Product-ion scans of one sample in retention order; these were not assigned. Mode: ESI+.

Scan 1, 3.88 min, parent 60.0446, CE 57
       M/Z  Rel. Int.
---------------------
   54.5617          1
   60.0446        100

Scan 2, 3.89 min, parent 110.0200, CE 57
       M/Z  Rel. Int.
---------------------
   52.8586         26
   64.2929         21
   87.0041        100
   88.2740         25

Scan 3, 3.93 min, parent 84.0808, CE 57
       M/Z  Rel. Int.
---------------------
   56.0497         66
   84.0809        100

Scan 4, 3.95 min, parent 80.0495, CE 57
       M/Z  Rel. Int.
---------------------
   53.0388          3
   80.0495        100

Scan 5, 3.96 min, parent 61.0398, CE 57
       M/Z  Rel. Int.
---------------------
   53.1834          2
   61.0398        100

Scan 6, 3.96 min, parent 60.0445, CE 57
       M/Z  Rel. Int.
---------------------
   58.7864          1
   60.0446        100
   60.0639         14
   60.0669          2
   60.0810         11

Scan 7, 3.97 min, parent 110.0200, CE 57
       M/Z  Rel. Int.
---------------------
   54.8729         36
   57.6896         36
   65.1288         34
   87.0039        100

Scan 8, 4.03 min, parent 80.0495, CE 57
       M/Z  Rel. Int.
---------------------
   53.0389          3
   80.0495        100

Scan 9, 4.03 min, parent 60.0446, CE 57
       M/Z  Rel. Int.
---------------------
   59.0519          1
   60.0446        100
   60.0639         15
   60.0671          2
   60.0810          8

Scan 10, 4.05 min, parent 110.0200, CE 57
       M/Z  Rel. Int.
---------------------
   64.0607         31
   68.0576         31
   87.0038        100

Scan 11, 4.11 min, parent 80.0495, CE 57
       M/Z  Rel. Int.
---------------------
   53.0389          4
   80.0495        100

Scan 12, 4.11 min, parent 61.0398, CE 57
       M/Z  Rel. Int.
---------------------
   57.5198          2
   61.0398        100

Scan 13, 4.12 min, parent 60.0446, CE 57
       M/Z  Rel. Int.
---------------------
   55.4323          1
   60.0446        100

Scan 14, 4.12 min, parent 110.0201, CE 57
       M/Z  Rel. Int.
---------------------
   55.0206         24
   72.9371         34
   87.0042        100
  103.9138         24

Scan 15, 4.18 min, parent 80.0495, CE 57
       M/Z  Rel. Int.
---------------------
   53.0387          3
   80.0494        100

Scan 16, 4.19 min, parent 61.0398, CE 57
       M/Z  Rel. Int.
---------------------
   53.2199          2
   61.0398        100

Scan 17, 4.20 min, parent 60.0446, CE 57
       M/Z  Rel. Int.
---------------------
   59.0506          1
   60.0446        100
   60.0639         23
   60.0810          9

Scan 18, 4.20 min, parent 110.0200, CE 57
       M/Z  Rel. Int.
---------------------
   58.3829         18
   75.7898         19
   84.1499         23
   87.0039        100
   99.2925         20

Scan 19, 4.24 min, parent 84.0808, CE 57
       M/Z  Rel. Int.
---------------------
   84.0446         60
   84.0581         40
   84.0638        100
   84.0807         58

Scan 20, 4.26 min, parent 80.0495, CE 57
       M/Z  Rel. Int.
---------------------
   53.0388          4
   80.0495        100

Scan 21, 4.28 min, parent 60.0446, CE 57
       M/Z  Rel. Int.
---------------------
   60.0446        100
   60.0639         30
   60.0810         10

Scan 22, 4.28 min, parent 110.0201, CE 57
       M/Z  Rel. Int.
---------------------
   70.0574         32
   78.0497         26
   79.0547         32
   87.0043        100

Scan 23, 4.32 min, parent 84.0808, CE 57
       M/Z  Rel. Int.
---------------------
   81.0787         34
   84.0808        100

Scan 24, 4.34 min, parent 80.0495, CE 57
       M/Z  Rel. Int.
---------------------
   53.0389          4
   80.0495        100

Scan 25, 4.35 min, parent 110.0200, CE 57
       M/Z  Rel. Int.
---------------------
   51.4789         25
   72.3408         23
   79.8968         24
   87.0039        100
   92.7702         26

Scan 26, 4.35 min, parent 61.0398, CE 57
       M/Z  Rel. Int.
---------------------
   61.0398        100

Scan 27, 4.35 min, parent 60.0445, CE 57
       M/Z  Rel. Int.
---------------------
   60.0446        100
   60.0639         44
   60.0809          9

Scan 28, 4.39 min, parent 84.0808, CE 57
       M/Z  Rel. Int.
---------------------
   83.9865         33
   84.0445        100
   84.0639         81
   84.0809         89

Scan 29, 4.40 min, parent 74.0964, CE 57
       M/Z  Rel. Int.
---------------------
   74.0965        100

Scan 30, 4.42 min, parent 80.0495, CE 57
       M/Z  Rel. Int.
---------------------
   53.0388          4
   80.0495        100

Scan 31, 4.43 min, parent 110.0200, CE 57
       M/Z  Rel. Int.
---------------------
   50.9161         30
   53.7782         28
   82.7084         31
   87.0042        100

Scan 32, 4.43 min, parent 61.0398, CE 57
       M/Z  Rel. Int.
---------------------
   52.0854          2
   56.1867          2
   61.0398        100

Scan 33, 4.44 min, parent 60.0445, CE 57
       M/Z  Rel. Int.
---------------------
   60.0446        100
   60.0575         13
   60.0639         46
   60.0809          8

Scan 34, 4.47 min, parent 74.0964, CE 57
       M/Z  Rel. Int.
---------------------
   74.0965        100

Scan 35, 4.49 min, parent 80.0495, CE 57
       M/Z  Rel. Int.
---------------------
   53.0388          4
   80.0494        100

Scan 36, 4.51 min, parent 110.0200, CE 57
       M/Z  Rel. Int.
---------------------
   87.0041        100
   87.0099         29
   96.0094         31
  104.9109         39

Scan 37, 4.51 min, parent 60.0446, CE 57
       M/Z  Rel. Int.
---------------------
   60.0446        100
   60.0576         14
   60.0639         48
   60.0808          9

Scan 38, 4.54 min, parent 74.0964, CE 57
       M/Z  Rel. Int.
---------------------
   57.0700          1
   74.0964        100

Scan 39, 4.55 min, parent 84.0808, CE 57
       M/Z  Rel. Int.
---------------------
   56.0497         44
   84.0808        100

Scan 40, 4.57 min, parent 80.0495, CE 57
       M/Z  Rel. Int.
---------------------
   53.0389          4
   80.0495        100

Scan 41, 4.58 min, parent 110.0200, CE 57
       M/Z  Rel. Int.
---------------------
   55.6676         24
   57.5704         23
   87.0038        100

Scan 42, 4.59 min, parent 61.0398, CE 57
       M/Z  Rel. Int.
---------------------
   61.0398        100

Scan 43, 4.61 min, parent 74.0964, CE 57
       M/Z  Rel. Int.
---------------------
   74.0964        100

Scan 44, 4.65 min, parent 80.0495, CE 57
       M/Z  Rel. Int.
---------------------
   53.0388          4
   80.0495        100

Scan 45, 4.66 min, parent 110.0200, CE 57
       M/Z  Rel. Int.
---------------------
   71.1028         17
   72.9371         17
   87.0042        100

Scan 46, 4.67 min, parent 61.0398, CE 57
       M/Z  Rel. Int.
---------------------
   51.9118          2
   55.4003          2
   61.0398        100

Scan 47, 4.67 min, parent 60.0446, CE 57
       M/Z  Rel. Int.
---------------------
   54.6915          1
   60.0446        100

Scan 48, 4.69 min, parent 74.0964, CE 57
       M/Z  Rel. Int.
---------------------
   57.0700          2
   74.0964        100

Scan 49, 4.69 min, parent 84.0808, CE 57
       M/Z  Rel. Int.
---------------------
   68.0229         49
   84.0808        100

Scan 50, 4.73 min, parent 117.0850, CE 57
       M/Z  Rel. Int.
---------------------
   55.9079         10
   71.5701          9
  117.0848        100

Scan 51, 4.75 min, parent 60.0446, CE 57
       M/Z  Rel. Int.
---------------------
   60.0446        100
   60.0576         15
   60.0639         58
   60.0809          9

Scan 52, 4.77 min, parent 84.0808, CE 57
       M/Z  Rel. Int.
---------------------
   56.0497         25
   84.0808        100

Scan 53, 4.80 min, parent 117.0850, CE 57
       M/Z  Rel. Int.
---------------------
   75.0632          2
   89.0902          7
  107.1010          1
  117.0850        100

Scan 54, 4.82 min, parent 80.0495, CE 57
       M/Z  Rel. Int.
---------------------
   53.0388          3
   80.0495        100

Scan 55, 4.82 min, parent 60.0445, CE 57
       M/Z  Rel. Int.
---------------------
   60.0446        100
   60.0581         18
   60.0639         61
   60.0810         33

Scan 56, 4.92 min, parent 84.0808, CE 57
       M/Z  Rel. Int.
---------------------
   56.0496         29
   84.0809        100

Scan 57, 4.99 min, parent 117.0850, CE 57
       M/Z  Rel. Int.
---------------------
   75.0631          1
   88.0852          1
   89.0902          7
  107.1011          1
  117.0850        100

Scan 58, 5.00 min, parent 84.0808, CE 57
       M/Z  Rel. Int.
---------------------
   56.0497         41
   84.0808        100

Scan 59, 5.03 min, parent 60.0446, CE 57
       M/Z  Rel. Int.
---------------------
   60.0446        100
   60.0580         20
   60.0639         67
   60.0809         22

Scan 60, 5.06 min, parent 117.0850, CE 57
       M/Z  Rel. Int.
---------------------
   52.5065         10
   75.9039         10
  117.0850        100

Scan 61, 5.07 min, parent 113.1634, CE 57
       M/Z  Rel. Int.
---------------------
   68.0576         27
   96.0887        100
  100.8533         15

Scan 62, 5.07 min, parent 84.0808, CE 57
       M/Z  Rel. Int.
---------------------
   56.0496         49
   84.0807        100

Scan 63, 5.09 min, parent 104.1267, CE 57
       M/Z  Rel. Int.
---------------------
   58.0653         22
   59.0731          5
   60.0809        100

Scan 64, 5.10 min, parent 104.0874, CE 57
       M/Z  Rel. Int.
---------------------
   58.0653         20
   59.0732          5
   60.0809        100

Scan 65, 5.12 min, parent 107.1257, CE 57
       M/Z  Rel. Int.
---------------------
   60.0780          1
   61.0841          7
   63.0960          2
   85.1115          1
  107.1258        100

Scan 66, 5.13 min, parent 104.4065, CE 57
       M/Z  Rel. Int.
---------------------
   58.0653         20
   59.0731          4
   60.0809        100

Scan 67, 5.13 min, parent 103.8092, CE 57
       M/Z  Rel. Int.
---------------------
   58.0653         19
   59.0731          6
   60.0809        100

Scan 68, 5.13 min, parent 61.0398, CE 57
       M/Z  Rel. Int.
---------------------
   54.8553          2
   61.0398        100

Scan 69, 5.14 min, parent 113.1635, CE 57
       M/Z  Rel. Int.
---------------------
   64.1030          1
   66.1155          8
   68.1295          2
   69.1373         37
   96.0889          1
  113.1634        100

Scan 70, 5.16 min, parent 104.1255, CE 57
       M/Z  Rel. Int.
---------------------
   58.0653         21
   59.0733          5
   60.0809        100

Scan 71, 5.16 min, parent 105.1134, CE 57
       M/Z  Rel. Int.
---------------------
   58.0653          3
   59.0687          4
   60.0809         15
   61.0843         20
  105.1104        100

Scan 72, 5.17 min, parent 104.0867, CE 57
       M/Z  Rel. Int.
---------------------
   58.0653         21
   59.0731          4
   60.0809        100

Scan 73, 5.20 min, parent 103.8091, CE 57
       M/Z  Rel. Int.
---------------------
   58.0653         20
   59.0731          5
   60.0810        100

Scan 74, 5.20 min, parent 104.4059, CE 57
       M/Z  Rel. Int.
---------------------
   58.0653         21
   59.0732          5
   60.0810        100

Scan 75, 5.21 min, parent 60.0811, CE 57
       M/Z  Rel. Int.
---------------------
   60.0446         92
   60.0580         18
   60.0639         51
   60.0810        100

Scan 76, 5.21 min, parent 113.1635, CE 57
       M/Z  Rel. Int.
---------------------
   61.9602         26
   63.9772         28
   96.0889        100

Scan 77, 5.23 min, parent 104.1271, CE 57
       M/Z  Rel. Int.
---------------------
   58.0653         23
   59.0730          5
   60.0809        100

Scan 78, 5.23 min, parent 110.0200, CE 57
       M/Z  Rel. Int.
---------------------
   87.0039        100
  104.9111         22

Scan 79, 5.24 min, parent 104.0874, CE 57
       M/Z  Rel. Int.
---------------------
   58.0653         22
   59.0731          5
   60.0809        100

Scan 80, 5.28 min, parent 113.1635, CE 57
       M/Z  Rel. Int.
---------------------
   68.0577         29
   72.9372         23
   96.0886        100

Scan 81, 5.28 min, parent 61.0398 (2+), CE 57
       M/Z  Rel. Int.
---------------------
   61.0398        100
   82.4038          2
   98.8796          2

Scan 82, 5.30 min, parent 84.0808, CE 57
       M/Z  Rel. Int.
---------------------
   56.0496         45
   84.0809        100

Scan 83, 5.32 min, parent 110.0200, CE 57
       M/Z  Rel. Int.
---------------------
   87.0040        100

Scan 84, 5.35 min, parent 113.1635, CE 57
       M/Z  Rel. Int.
---------------------
   96.0890        100

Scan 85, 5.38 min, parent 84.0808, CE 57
       M/Z  Rel. Int.
---------------------
   56.0496         45
   84.0808        100

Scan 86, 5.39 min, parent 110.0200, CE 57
       M/Z  Rel. Int.
---------------------
   77.9989         44
   87.0038        100

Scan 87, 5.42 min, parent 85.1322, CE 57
       M/Z  Rel. Int.
---------------------
   66.1155         83
   68.1295        100
   85.1322         44

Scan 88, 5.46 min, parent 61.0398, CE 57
       M/Z  Rel. Int.
---------------------
   61.0398        100
   61.0672          2

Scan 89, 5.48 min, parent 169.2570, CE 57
       M/Z  Rel. Int.
---------------------
   66.1155         17
   68.1295         23
   85.1322        100

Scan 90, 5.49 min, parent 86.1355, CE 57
       M/Z  Rel. Int.
---------------------
   58.0653         62
   69.0700        100

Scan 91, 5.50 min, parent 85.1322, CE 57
       M/Z  Rel. Int.
---------------------
   66.1155         82
   68.1295        100
   85.1322         51

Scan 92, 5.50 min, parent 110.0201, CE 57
       M/Z  Rel. Int.
---------------------
   54.0275         18
   87.0039        100

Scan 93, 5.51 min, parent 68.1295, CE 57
       M/Z  Rel. Int.
---------------------
   66.1155        100
   68.1295          3

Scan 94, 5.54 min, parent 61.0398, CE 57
       M/Z  Rel. Int.
---------------------
   60.1470          2
   61.0398        100

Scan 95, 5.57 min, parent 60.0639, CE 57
       M/Z  Rel. Int.
---------------------
   51.1138          1
   52.6974          1
   60.0639        100

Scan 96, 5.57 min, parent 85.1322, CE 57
       M/Z  Rel. Int.
---------------------
   66.1154         82
   68.1295        100
   85.1322         46

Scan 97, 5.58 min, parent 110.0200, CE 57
       M/Z  Rel. Int.
---------------------
   57.2167         32
   58.5923         28
   87.0041        100

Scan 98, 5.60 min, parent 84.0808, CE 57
       M/Z  Rel. Int.
---------------------
   56.0496         79
   84.0808        100

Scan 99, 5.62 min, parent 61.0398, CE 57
       M/Z  Rel. Int.
---------------------
   61.0398        100

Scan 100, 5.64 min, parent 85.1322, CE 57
       M/Z  Rel. Int.
---------------------
   66.1155         82
   68.1296        100
   85.1322         44

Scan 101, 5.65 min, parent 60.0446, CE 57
       M/Z  Rel. Int.
---------------------
   54.5394          1
   60.0446        100

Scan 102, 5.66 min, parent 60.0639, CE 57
       M/Z  Rel. Int.
---------------------
   60.0446         82
   60.0576         26
   60.0639        100

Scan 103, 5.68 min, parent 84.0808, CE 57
       M/Z  Rel. Int.
---------------------
   56.0499         16
   84.0809        100

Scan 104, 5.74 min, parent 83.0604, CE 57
       M/Z  Rel. Int.
---------------------
   56.0496          4
   83.0604        100

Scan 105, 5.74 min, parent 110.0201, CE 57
       M/Z  Rel. Int.
---------------------
   57.4393         47
   87.0041        100
   89.6636         44

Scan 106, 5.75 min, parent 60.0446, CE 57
       M/Z  Rel. Int.
---------------------
   60.0446        100
   60.0558         27
   60.0578         20
   60.0639         98
   60.0811         13

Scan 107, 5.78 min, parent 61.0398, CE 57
       M/Z  Rel. Int.
---------------------
   61.0398        100

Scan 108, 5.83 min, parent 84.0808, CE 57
       M/Z  Rel. Int.
---------------------
   56.0497         48
   84.0810        100

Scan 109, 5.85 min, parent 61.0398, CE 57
       M/Z  Rel. Int.
---------------------
   50.1902          3
   50.8572          2
   61.0398        100

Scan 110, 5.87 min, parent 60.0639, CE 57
       M/Z  Rel. Int.
---------------------
   51.5915          1
   60.0639        100

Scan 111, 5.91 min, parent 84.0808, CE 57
       M/Z  Rel. Int.
---------------------
   56.0496         63
   84.0809        100

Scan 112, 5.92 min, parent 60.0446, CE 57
       M/Z  Rel. Int.
---------------------
   60.0446         49
   60.0558         30
   60.0578         18
   60.0639        100

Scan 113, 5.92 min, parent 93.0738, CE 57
       M/Z  Rel. Int.
---------------------
   67.3869         94
   70.8511        100
   73.7486         95

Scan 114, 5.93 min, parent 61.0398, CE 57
       M/Z  Rel. Int.
---------------------
   61.0398        100

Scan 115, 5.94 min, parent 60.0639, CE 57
       M/Z  Rel. Int.
---------------------
   60.0446         53
   60.0558         31
   60.0578         15
   60.0639        100

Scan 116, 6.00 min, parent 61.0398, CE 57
       M/Z  Rel. Int.
---------------------
   61.0398        100

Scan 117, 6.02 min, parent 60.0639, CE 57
       M/Z  Rel. Int.
---------------------
   50.7974          1
   51.4993          1
   58.4240          1
   60.0639        100

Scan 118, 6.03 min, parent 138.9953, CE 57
       M/Z  Rel. Int.
---------------------
   56.9425        100
   72.9374         63

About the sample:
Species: Homo sapiens; Rickettsia parkeri
MS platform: Thermo Q Exactive HF hybrid Orbitrap
Time: 4 days
Treatment: Rickettsia parkeri infection
Material: A549 cells
Strain: A549
Run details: genotype: Rickettsia parkeri & human
Data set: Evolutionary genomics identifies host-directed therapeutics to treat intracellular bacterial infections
